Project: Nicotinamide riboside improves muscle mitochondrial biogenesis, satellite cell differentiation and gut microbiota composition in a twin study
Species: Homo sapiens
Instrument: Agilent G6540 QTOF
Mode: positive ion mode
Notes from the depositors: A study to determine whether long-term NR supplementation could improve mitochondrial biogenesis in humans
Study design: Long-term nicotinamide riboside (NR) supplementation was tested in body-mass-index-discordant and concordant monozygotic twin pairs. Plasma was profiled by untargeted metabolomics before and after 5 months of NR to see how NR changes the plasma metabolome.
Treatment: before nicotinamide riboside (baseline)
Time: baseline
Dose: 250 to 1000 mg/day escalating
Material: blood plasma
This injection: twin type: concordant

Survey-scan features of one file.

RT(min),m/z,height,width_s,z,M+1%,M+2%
8.88,408.367,5.7e2,25,-,-,-
8.88,289.293,5.4e2,9,-,-,-
8.88,384.403,4.6e2,4,-,-,-
8.89,214.253,4.4e2,3,-,-,-
8.89,239.081,4.0e2,15,-,-,-
8.90,279.159,5.6e2,24,-,-,-
8.90,133.076,4.7e2,4,-,-,-
8.91,226.180,5.1e2,9,-,-,-
8.91,439.382,4.6e2,13,-,-,-
8.92,468.390,7.0e2,22,-,-,-
8.92,364.341,5.9e2,42,-,-,-
8.92,227.176,4.7e2,6,-,-,-
8.96,452.391,5.7e2,5,-,-,-
8.97,384.405,7.0e2,7,-,-,-
8.97,675.675,4.9e2,23,-,-,-
8.98,139.122,1.1e3,4,-,-,-
8.98,237.233,6.0e2,45,-,-,-
8.99,218.982,7.4e2,6,-,-,-
8.99,255.943,4.1e2,2,-,-,-
8.99,311.313,3.9e2,6,-,-,-
9.00,322.284,7.4e2,9,-,-,-
9.00,272.233,4.2e2,29,-,-,-
9.01,136.931,5.0e2,3,-,-,-
9.01,137.071,4.6e2,49,-,-,-
9.01,90.935,4.2e2,13,-,-,-
9.03,395.170,4.7e2,4,-,-,-
9.03,308.294,4.2e2,6,-,-,-
9.05,239.149,5.6e2,5,-,-,-
9.05,111.055,4.5e2,4,-,-,-
9.06,255.945,5.4e2,4,-,-,-
9.06,214.253,5.3e2,4,-,-,-
9.06,428.338,5.0e2,15,-,-,-
9.06,145.985,4.9e2,31,-,-,-
9.07,225.132,6.1e2,21,-,-,-
9.07,227.173,5.7e2,9,-,-,-
9.07,203.064,4.8e2,10,-,-,-
9.08,279.162,4.4e2,4,-,-,-
9.09,435.322,1.0e3,110,-,-,-
9.09,212.143,6.8e2,5,-,-,-
9.09,424.365,6.5e2,6,-,-,-
9.09,384.401,5.2e2,4,-,-,-
9.09,275.933,5.0e2,7,-,-,-
9.09,124.040,4.9e2,9,-,-,-
9.09,340.349,4.6e2,9,-,-,-
9.09,322.286,4.2e2,6,-,-,-
9.10,325.205,5.6e2,4,-,-,-
9.10,266.221,5.1e2,3,-,-,-
9.10,166.123,4.3e2,7,-,-,-
9.11,123.055,6.1e2,18,-,-,-
9.11,312.326,4.2e2,9,-,-,-
9.13,251.184,3.9e2,10,-,-,-
9.13,146.082,3.8e2,7,-,-,-
9.14,273.254,5.0e2,28,-,-,-
9.16,350.326,5.5e2,10,-,-,-
9.17,111.055,7.0e2,14,-,-,-
9.18,112.040,5.8e2,34,-,-,-
9.19,394.165,1.1e3,111,-,-,-
9.19,143.118,5.8e2,13,-,-,-
9.19,211.087,4.4e2,9,-,-,-
9.20,208.134,5.2e2,10,-,-,-
9.20,527.432,4.5e2,7,-,-,-
9.21,540.448,4.5e2,7,-,-,-
9.22,226.158,6.6e2,12,-,-,-
9.23,157.169,4.9e2,10,-,-,-
9.24,336.324,7.4e2,23,-,-,-
9.25,195.185,6.2e2,20,-,-,-
9.25,428.339,4.8e2,4,-,-,-
9.25,358.369,4.8e2,10,-,-,-
9.25,137.070,4.4e2,10,-,-,-
9.26,218.984,7.5e2,13,-,-,-
9.27,211.003,5.0e2,4,-,-,-
9.27,340.350,4.8e2,6,-,-,-
9.27,165.111,4.7e2,18,-,-,-
9.27,131.162,4.4e2,5,-,-,-
9.28,452.395,7.4e2,22,-,-,-
9.28,384.403,6.9e2,20,-,-,-
9.28,424.365,5.7e2,9,-,-,-
9.28,124.040,4.9e2,4,-,-,-
9.28,279.162,4.4e2,6,-,-,-
9.29,584.470,4.2e2,9,-,-,-
9.30,109.076,1.2e3,13,-,-,-
9.30,136.930,4.3e2,13,-,-,-
9.31,104.070,8.5e2,10,-,-,-
9.31,393.290,4.8e2,36,-,-,-
9.31,369.383,4.7e2,12,-,-,-
9.31,239.081,4.1e2,23,-,-,-
9.32,123.087,5.6e2,11,-,-,-
9.32,235.093,5.1e2,28,-,-,-
9.33,325.201,4.4e2,16,-,-,-
9.33,571.459,4.2e2,9,-,-,-
9.34,382.380,1.1e3,20,-,-,-
9.35,243.288,4.1e2,10,-,-,-
9.36,336.319,4.3e2,5,-,-,-
9.36,483.409,4.1e2,6,-,-,-
9.37,600.471,4.1e2,12,-,-,-
9.38,676.683,4.4e2,6,-,-,-
9.38,340.351,4.3e2,9,-,-,-
9.39,350.328,6.8e2,6,-,-,-
9.39,408.368,5.4e2,32,-,-,-
9.40,168.123,8.8e2,13,-,-,-
9.41,244.191,1.0e3,9,-,-,-
9.41,150.112,4.0e2,10,-,-,-
9.41,251.184,4.0e2,3,-,-,-
9.41,124.039,4.0e2,13,-,-,-
9.42,256.175,3.9e2,4,-,-,-
9.44,218.982,7.2e2,5,-,-,-
9.44,424.362,5.6e2,10,-,-,-
9.44,135.044,3.8e2,6,-,-,-
9.45,115.086,4.4e2,5,-,-,-
9.45,212.146,4.1e2,7,-,-,-
9.45,213.195,3.9e2,9,-,-,-
9.46,111.055,6.0e2,9,-,-,-
9.46,316.322,5.0e2,11,-,-,-
9.47,125.107,1.7e3,26,-,-,-
9.47,284.294,5.7e2,27,-,-,-
9.48,538.539,3.8e2,7,-,-,-
9.49,161.070,6.7e2,6,-,-,-
9.49,162.127,4.2e2,6,-,-,-
9.50,123.084,7.6e2,15,-,-,-
9.50,279.159,6.6e2,7,-,-,-
9.51,316.319,4.3e2,7,-,-,-
9.52,225.130,4.5e2,4,-,-,-
9.52,226.180,4.1e2,9,-,-,-
9.53,137.071,6.4e2,9,-,-,-
9.53,237.233,5.7e2,14,-,-,-
9.54,708.509,5.7e2,48,-,-,-
9.54,398.371,4.4e2,4,-,-,-
9.54,226.158,4.1e2,3,-,-,-
9.54,358.366,4.0e2,16,-,-,-
9.56,483.407,3.9e2,13,-,-,-
9.57,271.915,4.6e2,5,-,-,-
9.57,114.065,4.0e2,6,-,-,-
9.57,422.328,3.9e2,4,-,-,-
9.58,165.113,5.8e2,5,-,-,-
9.58,145.985,4.9e2,13,-,-,-
9.58,325.202,4.4e2,5,-,-,-
9.59,166.122,6.1e2,16,-,-,-
9.60,208.132,8.6e2,15,-,-,-
9.61,235.092,5.7e2,2,-,-,-
9.61,212.147,5.6e2,8,-,-,-
9.61,266.224,4.4e2,7,-,-,-
9.61,157.170,4.4e2,9,-,-,-
9.61,136.931,4.2e2,5,-,-,-
9.62,243.287,4.2e2,6,-,-,-
9.63,141.959,1.0e3,12,-,-,-
9.63,111.055,6.0e2,6,-,-,-
9.63,146.077,5.0e2,6,-,-,-
9.63,272.233,5.0e2,13,-,-,-
9.64,193.973,4.4e2,12,-,-,-
9.66,251.182,3.9e2,10,-,-,-
9.68,212.142,5.9e2,7,-,-,-
9.68,229.199,5.5e2,18,-,-,-
9.69,139.051,5.5e2,2,-,-,-
9.69,512.418,4.6e2,9,-,-,-
9.69,422.329,3.8e2,6,-,-,-
9.70,708.516,4.8e2,7,-,-,-
9.71,235.093,4.1e2,6,-,-,-
9.72,225.132,6.9e2,23,-,-,-
9.73,146.081,4.3e2,9,-,-,-
9.73,112.040,3.9e2,11,-,-,-
9.74,322.288,5.4e2,10,-,-,-
9.74,584.473,4.0e2,8,-,-,-
9.75,419.315,5.5e2,16,-,-,-
9.75,103.050,5.5e2,8,-,-,-
9.76,177.957,5.3e2,5,-,-,-
9.76,178.122,4.6e2,6,-,-,-
9.76,380.335,4.2e2,13,-,-,-
9.77,214.253,3.8e2,13,-,-,-
9.78,123.084,5.1e2,7,-,-,-
9.79,172.956,5.9e2,10,-,-,-
9.79,223.216,4.7e2,12,-,-,-
9.80,239.080,4.0e2,9,-,-,-
9.81,119.089,1.3e3,26,-,-,-
9.81,182.136,4.4e2,16,-,-,-
9.82,143.118,5.4e2,13,-,-,-
9.82,218.985,4.8e2,4,-,-,-
9.82,111.055,4.6e2,6,-,-,-
9.82,157.133,4.4e2,2,-,-,-
9.83,123.055,6.5e2,11,-,-,-
9.83,124.039,6.2e2,6,-,-,-
9.83,212.148,6.0e2,12,-,-,-
9.83,273.255,4.8e2,9,-,-,-
9.83,322.284,4.3e2,7,-,-,-
9.84,199.133,7.2e2,6,-,-,-
9.84,229.196,5.3e2,7,-,-,-
9.84,413.265,4.1e2,21,-,-,-
9.85,237.232,5.8e2,10,-,-,-
9.87,384.402,7.1e2,18,-,-,-
9.87,208.135,7.0e2,13,-,-,-
9.87,428.335,5.8e2,11,-,-,-
9.88,234.955,6.7e2,5,-,-,-
9.88,211.002,5.0e2,5,-,-,-
9.89,244.192,8.9e2,25,-,-,-
9.91,350.325,7.1e2,21,-,-,-
9.91,675.675,4.9e2,37,-,-,-
9.91,468.389,4.9e2,39,-,-,-
9.91,237.235,4.6e2,4,-,-,-
9.91,90.935,4.5e2,31,-,-,-
9.92,393.291,6.5e2,15,-,-,-
9.92,227.175,6.4e2,5,-,-,-
9.92,223.154,4.5e2,12,-,-,-
9.93,235.000,8.3e2,7,-,-,-
9.94,147.057,5.4e2,8,-,-,-
9.94,128.082,4.4e2,6,-,-,-
9.95,570.457,4.9e2,23,-,-,-
9.95,145.985,4.8e2,23,-,-,-
9.95,177.957,4.8e2,7,-,-,-
9.95,273.253,3.8e2,21,-,-,-
9.96,452.394,4.6e2,10,-,-,-
9.97,227.171,5.6e2,4,-,-,-
9.97,226.158,4.7e2,10,-,-,-
9.99,218.983,7.6e2,7,-,-,-
9.99,424.361,5.8e2,13,-,-,-
9.99,226.180,4.5e2,16,-,-,-
10.03,237.170,8.3e2,9,-,-,-
10.03,111.055,6.8e2,2,-,-,-
10.04,276.196,7.4e2,12,-,-,-
10.04,90.935,4.5e2,4,-,-,-
10.05,924.016,4.2e2,16,-,-,-
10.06,364.339,5.1e2,5,-,-,-
10.06,166.123,4.2e2,10,-,-,-
10.07,195.185,6.0e2,15,-,-,-
10.07,229.199,5.7e2,18,-,-,-
10.07,372.347,4.1e2,10,-,-,-
10.08,142.097,9.6e2,6,-,-,-
10.08,369.384,6.0e2,10,-,-,-
10.08,226.160,4.6e2,10,-,-,-
10.08,199.133,4.5e2,5,-,-,-
10.09,208.133,7.1e2,9,-,-,-
10.09,210.160,3.9e2,7,-,-,-
10.10,64.016,9.6e2,6,-,-,-
10.10,419.315,6.3e2,4,-,-,-
10.10,452.394,5.0e2,10,-,-,-
10.10,114.091,3.8e2,10,-,-,-
10.12,179.126,5.7e2,7,-,-,-
10.12,177.957,5.4e2,6,-,-,-
10.13,182.137,4.4e2,14,-,-,-
10.13,203.064,4.3e2,26,-,-,-
10.13,512.413,4.1e2,9,-,-,-
10.13,540.446,3.9e2,20,-,-,-
10.14,312.361,6.2e2,4,-,-,-
10.14,114.066,5.0e2,6,-,-,-
10.14,322.285,4.5e2,15,-,-,-
10.14,157.169,4.3e2,15,-,-,-
10.15,496.422,4.3e2,7,-,-,-
10.15,199.143,4.1e2,4,-,-,-
10.15,325.200,3.9e2,6,-,-,-
10.16,143.118,7.3e2,18,-,-,-
10.16,312.236,4.4e2,6,-,-,-
10.17,123.085,4.7e2,5,-,-,-
10.17,395.168,4.7e2,21,-,-,-
10.17,89.060,3.8e2,9,-,-,-
10.18,295.211,9.4e2,7,-,-,-
10.18,340.351,5.1e2,27,-,-,-
10.18,358.368,3.9e2,9,-,-,-
10.19,127.085,4.8e2,8,-,-,-
10.20,111.055,6.8e2,6,-,-,-
10.21,225.130,6.7e2,7,-,-,-
10.21,123.055,6.6e2,8,-,-,-
10.23,227.172,5.5e2,6,-,-,-
10.23,428.338,4.5e2,20,-,-,-
10.23,214.253,4.0e2,16,-,-,-
10.24,239.150,8.6e2,7,-,-,-
10.24,279.160,6.0e2,27,-,-,-
10.24,316.319,5.1e2,8,-,-,-
10.24,235.093,3.9e2,8,-,-,-
10.25,393.290,6.6e2,30,-,-,-
10.26,182.985,1.2e3,23,-,-,-
10.26,229.197,7.0e2,13,-,-,-
10.26,243.287,5.5e2,12,-,-,-
10.26,210.135,4.2e2,6,-,-,-
10.27,256.175,5.3e2,12,-,-,-
10.27,176.081,4.9e2,8,-,-,-
10.27,114.065,4.2e2,16,-,-,-
10.28,226.180,5.1e2,4,-,-,-
10.28,124.039,4.9e2,4,-,-,-
10.29,272.231,4.5e2,9,-,-,-
10.30,145.077,6.7e2,12,-,-,-
10.31,212.148,8.2e2,17,-,-,-
10.31,169.096,5.0e2,4,-,-,-
10.33,239.079,4.9e2,12,-,-,-
10.34,152.118,1.1e3,19,-,-,-
10.34,237.233,6.1e2,27,-,-,-
10.35,104.070,8.8e2,4,-,-,-
10.35,218.984,6.0e2,7,-,-,-
10.35,422.329,4.9e2,9,-,-,-
10.35,240.177,4.3e2,8,-,-,-
10.35,211.087,4.2e2,8,-,-,-
10.35,310.231,3.8e2,5,-,-,-
10.37,310.311,4.3e2,4,-,-,-
10.37,325.203,3.9e2,16,-,-,-
10.38,132.102,1.2e3,3,-,-,-
10.38,199.128,5.5e2,9,-,-,-
10.39,222.113,1.1e3,24,-,-,-
10.41,155.081,5.2e2,20,-,-,-
10.41,146.081,4.0e2,3,-,-,-
10.42,281.196,8.5e2,23,-,-,-
10.43,225.134,3.9e2,4,-,-,-
10.45,234.999,5.2e2,10,-,-,-
10.46,382.380,8.8e2,19,-,-,-
10.46,196.126,6.3e2,27,-,-,-
10.47,212.148,1.2e3,26,-,-,-
10.47,435.321,9.7e2,57,-,-,-
10.47,384.403,7.2e2,13,-,-,-
10.47,227.174,5.5e2,6,-,-,-
10.47,226.180,4.4e2,6,-,-,-
10.48,148.096,4.0e2,5,-,-,-
10.49,437.346,1.1e3,12,-,-,-
10.49,312.238,6.0e2,20,-,-,-
10.49,125.070,4.9e2,4,-,-,-
10.49,358.368,4.0e2,3,-,-,-
10.50,256.174,6.9e2,5,-,-,-
10.50,165.112,6.7e2,16,-,-,-
10.50,211.087,4.0e2,9,-,-,-
10.52,168.123,1.5e3,38,-,-,-
10.52,59.049,4.7e2,3,-,-,-
10.52,372.348,4.3e2,5,-,-,-
10.52,340.349,4.2e2,19,-,-,-
10.52,369.383,4.0e2,19,-,-,-
10.54,392.288,2.2e3,116,-,-,-
10.54,199.135,6.3e2,7,-,-,-
10.54,196.153,5.5e2,22,-,-,-
10.54,422.332,4.9e2,7,-,-,-
10.54,166.122,4.1e2,17,-,-,-
10.54,273.252,3.8e2,5,-,-,-
10.55,316.323,6.0e2,5,-,-,-
10.55,251.151,4.4e2,5,-,-,-
10.56,266.222,5.0e2,10,-,-,-
10.57,226.177,5.1e2,6,-,-,-
10.57,89.060,5.1e2,15,-,-,-
10.57,203.061,3.9e2,6,-,-,-
10.58,114.066,4.6e2,2,-,-,-
10.59,150.113,7.3e2,9,-,-,-
10.59,226.161,6.4e2,12,-,-,-
10.59,113.069,4.0e2,7,-,-,-
10.60,251.185,1.2e3,11,-,-,-
10.60,312.361,7.5e2,16,-,-,-
10.60,112.039,7.0e2,9,-,-,-
10.61,149.023,1.0e3,8,-,-,-
10.62,383.399,2.2e3,126,-,-,-
10.62,139.051,4.7e2,7,-,-,-
10.62,199.130,4.5e2,7,-,-,-
10.63,295.212,1.1e3,29,-,-,-
10.63,237.232,7.6e2,4,-,-,-
10.63,208.134,6.3e2,13,-,-,-
10.63,179.127,6.1e2,11,-,-,-
10.63,103.074,4.3e2,4,-,-,-
10.63,413.263,4.1e2,4,-,-,-
10.64,279.158,6.7e2,14,-,-,-
10.64,326.253,4.1e2,12,-,-,-
10.64,322.286,4.1e2,6,-,-,-
10.64,358.367,3.9e2,6,-,-,-
10.65,309.227,7.9e2,26,-,-,-
10.65,129.102,6.6e2,17,-,-,-
10.66,209.138,6.9e2,17,-,-,-
10.66,197.129,4.4e2,15,-,-,-
10.67,237.170,1.4e3,13,-,-,-
10.67,225.132,7.1e2,12,-,-,-
10.67,707.491,6.5e2,7,-,-,-
10.67,143.117,4.3e2,10,-,-,-
10.67,325.200,3.8e2,11,-,-,-
10.68,240.182,4.9e2,7,-,-,-
10.69,708.510,2.1e3,6,1,47,-
10.69,223.154,1.2e3,37,-,-,-
10.69,780.638,7.6e2,5,-,-,-
10.69,123.055,6.6e2,15,-,-,-
10.69,182.137,4.7e2,24,-,-,-
10.69,243.287,3.9e2,11,-,-,-
10.70,193.143,1.3e3,29,-,-,-
10.70,582.590,4.6e2,6,-,-,-
10.70,256.172,4.4e2,9,-,-,-
10.71,336.322,7.3e2,5,-,-,-
10.71,780.631,6.3e2,12,1,48,-
10.71,794.652,6.2e2,5,1,53,-
10.72,124.039,6.6e2,4,-,-,-
10.72,235.000,4.8e2,10,-,-,-
10.73,227.175,6.7e2,10,-,-,-
10.73,754.626,5.3e2,4,-,-,-
10.73,425.364,5.1e2,4,-,-,-
10.73,768.635,4.8e2,9,-,-,-
10.73,235.094,4.0e2,7,-,-,-
10.74,226.180,6.1e2,6,-,-,-
10.74,756.635,4.4e2,4,-,-,-
10.74,728.600,3.9e2,10,-,-,-
10.74,712.608,3.8e2,4,-,-,-
10.75,593.594,7.1e2,6,-,-,-
10.75,176.082,4.7e2,5,-,-,-
10.75,784.665,4.4e2,6,-,-,-
10.75,656.584,4.2e2,3,-,-,-
10.75,698.597,3.9e2,5,-,-,-
10.78,352.322,4.4e2,5,-,-,-
10.79,172.956,6.9e2,10,-,-,-
10.79,571.457,5.1e2,6,-,-,-
10.79,211.089,3.9e2,5,-,-,-
10.80,377.325,5.0e2,6,-,-,-
10.80,139.048,4.4e2,15,-,-,-
10.80,147.056,4.2e2,15,-,-,-
10.80,378.326,4.1e2,4,-,-,-
10.81,137.071,6.9e2,3,-,-,-
10.82,174.954,5.3e2,10,-,-,-
